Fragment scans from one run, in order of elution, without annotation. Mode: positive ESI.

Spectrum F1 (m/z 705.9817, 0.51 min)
#Peak m/z, Int.
316.9405, 0.09
331.9505, 0.14
467.0266, 0.11
511.8108, 0.11
521.6758, 0.09
567.8977, 0.10
575.7380, 0.09
602.0152, 0.08
603.0331, 0.20
617.9717, 0.08
644.0138, 1.00
646.0126, 0.08
685.9671, 0.14
705.9795, 0.46

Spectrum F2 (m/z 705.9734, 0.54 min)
#Peak m/z, Int.
228.9686, 0.07
256.9868, 0.10
433.9812, 0.08
435.9864, 0.08
546.2167, 0.08
565.9229, 0.08
597.0010, 0.09
602.0230, 0.27
644.0065, 1.00
645.0182, 0.10
645.2248, 0.12
682.8419, 0.07
691.4038, 0.08
705.9822, 0.77

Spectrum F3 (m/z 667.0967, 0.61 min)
#Peak m/z, Int.
127.9887, 0.06
248.9727, 0.07
307.9504, 0.08
309.9426, 0.07
392.8813, 0.05
415.9743, 0.10
422.9985, 0.10
436.0288, 0.06
436.8036, 0.08
539.9916, 0.08
558.0312, 0.05
621.4720, 0.06
622.0298, 1.00
624.0142, 0.06

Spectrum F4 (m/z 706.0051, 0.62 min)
#Peak m/z, Int.
393.9723, 0.06
395.9721, 0.07
422.2140, 0.08
497.9964, 0.07
526.0316, 0.07
541.0934, 0.06
554.7421, 0.07
583.5932, 0.09
602.0303, 0.11
622.0157, 0.07
642.8824, 0.10
644.0151, 1.00
645.0176, 0.20
665.9664, 0.07

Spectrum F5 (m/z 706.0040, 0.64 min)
#Peak m/z, Int.
216.9312, 0.10
317.0489, 0.08
518.9860, 0.09
519.9943, 0.11
540.0016, 0.21
547.9897, 0.10
602.0197, 0.41
602.0721, 0.12
611.4072, 0.07
620.7562, 0.08
641.0677, 0.10
644.0147, 1.00
645.0093, 0.24
646.0106, 0.10

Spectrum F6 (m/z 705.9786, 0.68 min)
#Peak m/z, Int.
82.9427, 0.08
84.9599, 0.11
86.0937, 0.09
190.9739, 0.05
211.0001, 0.07
446.8550, 0.07
537.9888, 0.07
577.6920, 0.05
597.9259, 0.06
602.0162, 0.15
603.0391, 0.12
644.0090, 1.00
645.0108, 0.10
705.9847, 0.69

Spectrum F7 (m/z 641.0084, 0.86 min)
#Peak m/z, Int.
202.8966, 0.13
240.9159, 0.13
250.9879, 0.14
314.9409, 0.15
332.9384, 0.15
360.4167, 0.21
481.5634, 0.17
498.2706, 0.22
559.0686, 0.14
585.0345, 0.14
602.0276, 1.00
607.5071, 0.14
622.0289, 0.19
641.0052, 0.40

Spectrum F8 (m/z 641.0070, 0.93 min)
#Peak m/z, Int.
273.8963, 0.16
326.8811, 0.25
368.8112, 0.30
435.9789, 0.18
456.0937, 0.22
517.9987, 0.15
550.5695, 0.24
559.9379, 0.18
562.6361, 0.15
562.6794, 0.15
602.0286, 0.51
603.0196, 0.19
607.6959, 0.16
640.9997, 1.00

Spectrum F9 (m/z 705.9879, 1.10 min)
#Peak m/z, Int.
208.9571, 0.09
268.9514, 0.11
422.8495, 0.09
433.1663, 0.09
435.9752, 0.09
487.8599, 0.07
512.7862, 0.10
582.0164, 0.08
597.4897, 0.09
619.4841, 0.08
643.7860, 0.07
644.0142, 1.00
646.0079, 0.11
705.9799, 0.34

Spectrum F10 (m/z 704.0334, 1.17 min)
#Peak m/z, Int.
242.9350, 0.07
423.1317, 0.06
426.2605, 0.05
459.7885, 0.05
512.7006, 0.10
525.4355, 0.07
540.9974, 0.06
566.7318, 0.05
573.9724, 0.05
602.0402, 0.13
608.0216, 0.07
640.0265, 0.07
643.9587, 0.05
644.0109, 1.00

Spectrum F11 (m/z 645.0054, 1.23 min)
#Peak m/z, Int.
338.8583, 0.36
352.3265, 0.37
353.8240, 0.25
459.0996, 0.25
553.3448, 0.32
556.3989, 0.27
558.7950, 0.34
567.8434, 0.33
596.7716, 0.38
602.0217, 0.52
603.0195, 0.29
641.5056, 0.78
642.9818, 0.26
645.0098, 1.00

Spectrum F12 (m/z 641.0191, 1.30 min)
#Peak m/z, Int.
83.0822, 0.37
263.9020, 0.37
309.9665, 0.47
353.9420, 0.43
393.9615, 0.40
475.9834, 0.38
539.9972, 0.38
544.7327, 0.37
564.5354, 0.53
602.0276, 1.00
603.7633, 0.45
615.3760, 0.58
637.9648, 0.50
641.0253, 0.75

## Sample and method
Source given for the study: Homo sapiens
MS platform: maXis
Study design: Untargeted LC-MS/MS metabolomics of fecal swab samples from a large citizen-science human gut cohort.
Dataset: AmericanGut3K dataset
Accession: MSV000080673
